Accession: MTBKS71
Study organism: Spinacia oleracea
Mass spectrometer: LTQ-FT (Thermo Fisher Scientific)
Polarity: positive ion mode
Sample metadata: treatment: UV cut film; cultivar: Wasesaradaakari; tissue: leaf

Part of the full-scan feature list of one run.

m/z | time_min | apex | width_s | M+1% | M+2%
1028.360 | 7.00 | 3.6e4 | 15 | - | -
487.166 | 7.03 | 5.8e4 | 13 | 20 | -
325.113 | 7.06 | 5.2e5 | 13 | 11 | 2
381.080 | 7.06 | 1.5e5 | 24 | 11 | 8
649.219 | 7.06 | 1.1e5 | 11 | 27 | 5
360.150 | 7.06 | 7.2e4 | 24 | 14 | -
1369.475 | 7.09 | 4.9e4 | 15 | 58 | 25
1027.356 | 7.12 | 7.4e4 | 15 | - | -
702.268 | 7.16 | 5.1e4 | 15 | - | -
523.188 | 7.16 | 3.8e4 | 20 | 21 | -
685.241 | 7.19 | 4.5e5 | 8 | 24 | 5
343.124 | 7.19 | 2.3e5 | 17 | 12 | -
667.231 | 7.19 | 1.5e5 | 8 | 31 | 4
847.294 | 7.19 | 9.2e4 | 11 | 30 | 10
1189.411 | 7.19 | 6.5e4 | 11 | 47 | 22
505.177 | 7.19 | 5.4e4 | 20 | 24 | -
1351.467 | 7.19 | 3.1e4 | 8 | 60 | -
1047.305 | 7.19 | 3.1e4 | 11 | 45 | -
287.124 | 7.22 | 1.1e5 | 9 | - | -
543.133 | 7.22 | 1.0e5 | 13 | 22 | -
522.204 | 7.22 | 4.4e4 | 13 | 23 | -
885.250 | 7.22 | 4.1e4 | 11 | 39 | -
864.321 | 7.22 | 3.5e4 | 11 | 31 | -
677.181 | 7.25 | 1.2e5 | 11 | - | -
629.241 | 7.25 | 6.7e4 | 6 | - | -
335.064 | 7.25 | 6.0e4 | 7 | - | -
235.181 | 7.25 | 4.7e4 | 16 | - | -
255.098 | 7.31 | 6.4e4 | 11 | - | -
667.161 | 7.31 | 5.3e4 | 5 | - | -
691.033 | 7.34 | 3.1e4 | 18 | - | -
460.203 | 7.39 | 1.9e5 | 11 | 19 | -
622.256 | 7.39 | 4.6e4 | 5 | 23 | -
360.150 | 7.63 | 6.6e4 | 43 | 16 | -
235.181 | 7.81 | 5.5e4 | 20 | 16 | -
235.181 | 8.63 | 5.2e4 | 46 | - | -
235.181 | 9.03 | 5.1e4 | 35 | - | -
308.091 | 9.24 | 4.9e5 | 7 | 10 | 4
811.419 | 9.65 | 6.4e4 | 186 | - | -
235.181 | 9.72 | 5.6e4 | 25 | - | -
810.917 | 9.75 | 1.4e5 | 188 | 15 | -
235.181 | 10.30 | 5.6e4 | 8 | 16 | -
308.091 | 10.53 | 4.9e5 | 5 | 9 | -
348.071 | 10.53 | 1.7e5 | 5 | - | -
235.181 | 10.53 | 5.3e4 | 28 | 21 | -
330.119 | 10.55 | 5.4e4 | 7 | 12 | -
664.117 | 10.61 | 5.0e4 | 9 | 22 | -
332.562 | 10.61 | 3.1e4 | 7 | 22 | -
385.062 | 10.75 | 3.3e4 | 34 | 15 | -
210.061 | 10.75 | 3.0e4 | 7 | 9 | -
230.990 | 10.78 | 3.3e4 | 22 | 7 | 10
595.125 | 11.01 | 4.1e4 | 26 | 41 | -
691.138 | 11.06 | 3.1e4 | 29 | 31 | -
423.018 | 11.09 | 3.4e4 | 38 | 17 | 9
403.097 | 11.18 | 5.4e4 | 36 | 33 | -
499.111 | 11.18 | 4.8e4 | 29 | 9 | -
235.181 | 11.30 | 4.9e4 | 9 | - | -
235.181 | 11.53 | 5.4e4 | 12 | 13 | -
235.181 | 11.69 | 5.5e4 | 17 | - | -
534.146 | 11.86 | 3.0e4 | 7 | - | -
307.083 | 11.89 | 3.8e5 | 37 | 1 | -
613.160 | 11.89 | 1.3e5 | 8 | 21 | 7
307.585 | 11.89 | 6.3e4 | 40 | - | -
235.181 | 11.97 | 5.1e4 | 13 | 19 | -
278.573 | 11.97 | 4.9e4 | 7 | 24 | -
330.060 | 12.06 | 3.9e4 | 12 | 11 | -
332.134 | 12.11 | 9.4e4 | 6 | - | -
235.181 | 12.11 | 5.5e4 | 8 | - | -
348.071 | 12.14 | 6.2e4 | 6 | - | -
691.043 | 12.14 | 3.5e4 | 6 | - | -
614.265 | 12.14 | 3.4e4 | 15 | - | -
789.761 | 12.14 | 3.0e4 | 9 | - | -
307.083 | 12.16 | 2.1e6 | 6 | 1 | -
613.160 | 12.16 | 8.8e5 | 6 | 18 | 8
307.585 | 12.16 | 3.8e5 | 6 | - | -
308.081 | 12.16 | 1.6e5 | 6 | - | -
403.097 | 12.16 | 3.9e4 | 6 | - | -
380.033 | 12.19 | 3.2e4 | 319 | - | -
330.060 | 12.24 | 2.0e5 | 8 | 10 | -
235.181 | 12.45 | 5.1e4 | 11 | - | -
245.077 | 12.54 | 4.4e4 | 11 | 7 | -
398.202 | 12.60 | 3.1e4 | 7 | - | -
346.055 | 12.63 | 1.2e5 | 10 | 7 | -
477.150 | 12.63 | 3.6e4 | 7 | - | -
348.071 | 12.74 | 8.0e4 | 7 | - | -
235.181 | 12.74 | 6.0e4 | 12 | 17 | -
235.181 | 12.83 | 6.2e4 | 10 | - | -
182.081 | 12.83 | 4.6e4 | 8 | 11 | -
182.081 | 12.85 | 4.9e4 | 10 | 10 | -
223.108 | 12.85 | 3.3e4 | 7 | 13 | -
173.128 | 13.02 | 3.7e4 | 7 | - | -
631.163 | 13.05 | 5.1e4 | 7 | - | -
364.066 | 13.05 | 3.8e4 | 12 | - | -
614.271 | 13.05 | 3.2e4 | 10 | - | -
268.104 | 13.08 | 1.5e6 | 7 | 9 | -
540.613 | 13.20 | 4.2e4 | 124 | 72 | -
235.181 | 13.33 | 6.4e4 | 21 | - | -
284.099 | 13.41 | 2.6e5 | 7 | 8 | -
323.070 | 13.56 | 4.0e4 | 9 | - | -
727.184 | 13.71 | 3.9e5 | 9 | 30 | 6
655.171 | 13.71 | 5.2e4 | 9 | 24 | -
418.135 | 13.71 | 3.8e4 | 7 | - | -
538.128 | 13.86 | 3.9e4 | 9 | - | -
731.634 | 13.86 | 3.7e4 | 17 | - | -
235.181 | 13.92 | 6.6e4 | 29 | - | -
731.300 | 13.95 | 4.1e4 | 18 | 71 | -
627.116 | 13.95 | 4.0e4 | 17 | - | -
627.259 | 13.95 | 3.1e4 | 11 | - | -
731.467 | 13.98 | 4.5e4 | 18 | - | -
626.972 | 13.98 | 3.6e4 | 15 | - | -
334.161 | 14.07 | 6.6e4 | 9 | - | -
235.181 | 14.25 | 8.6e4 | 20 | 16 | -
235.181 | 14.49 | 6.9e4 | 11 | 18 | -
374.109 | 14.61 | 3.0e4 | 7 | - | -
235.181 | 14.68 | 7.9e4 | 47 | 17 | -
402.197 | 14.83 | 3.5e4 | 9 | - | -
198.112 | 14.83 | 3.1e4 | 5 | - | -
582.277 | 14.86 | 3.9e4 | 7 | - | -
166.086 | 15.21 | 7.1e4 | 8 | 7 | -
207.113 | 15.21 | 5.8e4 | 10 | 12 | -
166.086 | 15.21 | 5.1e4 | 8 | 10 | -
207.112 | 15.21 | 4.8e4 | 8 | 15 | -
460.194 | 15.21 | 3.8e4 | 8 | - | -
651.253 | 15.32 | 3.3e4 | 7 | - | -
384.115 | 15.44 | 7.1e4 | 7 | - | -
540.948 | 15.65 | 3.0e4 | 203 | - | -
235.181 | 15.74 | 8.9e4 | 11 | 19 | -
434.725 | 16.29 | 4.2e4 | 9 | 50 | -
235.181 | 16.32 | 1.0e5 | 46 | - | -
811.920 | 16.35 | 3.1e4 | 281 | - | -
235.181 | 16.63 | 9.6e4 | 13 | - | -
394.165 | 16.63 | 3.3e4 | 7 | 16 | -
645.251 | 16.69 | 8.4e4 | 7 | 26 | -
903.233 | 16.84 | 2.1e5 | 10 | 42 | 12
594.242 | 16.92 | 4.9e4 | 7 | 34 | -
336.817 | 16.92 | 3.3e4 | 9 | - | -
465.202 | 16.95 | 1.0e5 | 7 | 20 | 3
346.161 | 16.95 | 4.8e4 | 9 | - | -
298.097 | 17.04 | 3.8e4 | 7 | - | -
235.181 | 17.19 | 9.9e4 | 7 | - | -
235.181 | 17.34 | 1.1e5 | 65 | 17 | -
965.280 | 17.37 | 5.4e4 | 7 | 41 | -
307.806 | 17.46 | 2.5e5 | 6 | 41 | -
298.463 | 17.46 | 1.5e5 | 6 | 40 | -
461.206 | 17.46 | 4.0e4 | 6 | 48 | -
205.097 | 17.62 | 7.4e4 | 10 | 18 | -
205.097 | 17.65 | 1.2e5 | 7 | 11 | -
633.517 | 17.73 | 3.0e5 | 8 | 5 | -
633.717 | 17.73 | 2.3e5 | 8 | 2 | -
633.316 | 17.73 | 1.6e5 | 8 | 19 | -
633.918 | 17.73 | 1.5e5 | 8 | - | -
634.118 | 17.73 | 8.6e4 | 8 | - | -
791.644 | 17.73 | 4.1e4 | 8 | 59 | -
791.894 | 17.73 | 3.8e4 | 7 | - | -
811.419 | 17.76 | 9.5e4 | 495 | - | -
774.244 | 17.97 | 4.0e4 | 9 | 31 | -
657.167 | 18.12 | 4.0e4 | 7 | - | -
288.135 | 18.24 | 4.3e4 | 7 | - | -
645.251 | 18.24 | 4.0e4 | 9 | 27 | -
833.236 | 18.27 | 5.1e4 | 7 | 36 | -
268.082 | 18.38 | 3.2e4 | 12 | 20 | -
235.181 | 18.41 | 1.2e5 | 12 | - | -
331.485 | 18.52 | 5.1e5 | 8 | 43 | -
496.725 | 18.52 | 1.3e5 | 8 | 39 | -
691.036 | 18.52 | 3.7e4 | 6 | - | -
614.259 | 18.52 | 3.5e4 | 10 | - | -
552.835 | 18.52 | 3.1e4 | 14 | - | -
789.755 | 18.52 | 3.0e4 | 19 | - | -
345.161 | 18.52 | 3.0e4 | 8 | 61 | -
340.829 | 18.55 | 8.5e5 | 6 | 40 | -
510.740 | 18.55 | 1.3e5 | 6 | 40 | -
235.181 | 18.55 | 1.2e5 | 8 | - | -
614.245 | 18.55 | 3.4e4 | 12 | - | -
691.022 | 18.57 | 3.7e4 | 12 | - | -
965.279 | 18.63 | 2.9e4 | 6 | 36 | -
408.180 | 18.65 | 3.4e5 | 8 | 18 | 4
607.203 | 18.65 | 3.7e4 | 8 | 32 | -
1048.387 | 18.79 | 6.5e5 | 7 | 156 | -
1157.755 | 18.79 | 3.0e4 | 5 | - | -
607.203 | 18.82 | 4.4e4 | 9 | 30 | -
408.180 | 18.90 | 2.9e5 | 8 | 17 | -
811.920 | 18.96 | 3.4e4 | 213 | 15 | -
1289.366 | 19.11 | 4.1e4 | 7 | 68 | 19
235.181 | 19.31 | 1.4e5 | 46 | - | -
1043.056 | 19.34 | 4.9e5 | 7 | 175 | -
594.897 | 19.34 | 3.8e4 | 7 | - | -
594.696 | 19.34 | 3.6e4 | 9 | - | -
1127.312 | 19.43 | 3.5e5 | 8 | 51 | 20
563.234 | 19.46 | 5.1e4 | 8 | 19 | -
995.268 | 19.68 | 3.7e4 | 9 | 45 | -
469.192 | 19.74 | 1.1e5 | 7 | 18 | -
1001.374 | 19.74 | 8.6e4 | 7 | 174 | -
759.199 | 19.77 | 3.4e4 | 7 | - | -
1019.381 | 19.80 | 7.3e4 | 7 | 157 | -
357.119 | 19.80 | 5.0e4 | 9 | - | -
789.208 | 19.89 | 5.4e6 | 8 | 31 | 7
982.367 | 19.89 | 3.0e5 | 10 | 158 | -
1245.437 | 19.89 | 8.0e4 | 6 | - | -
785.523 | 19.89 | 5.5e4 | 11 | 86 | -
589.559 | 19.89 | 3.8e4 | 11 | - | -
614.263 | 19.89 | 3.6e4 | 45 | - | -
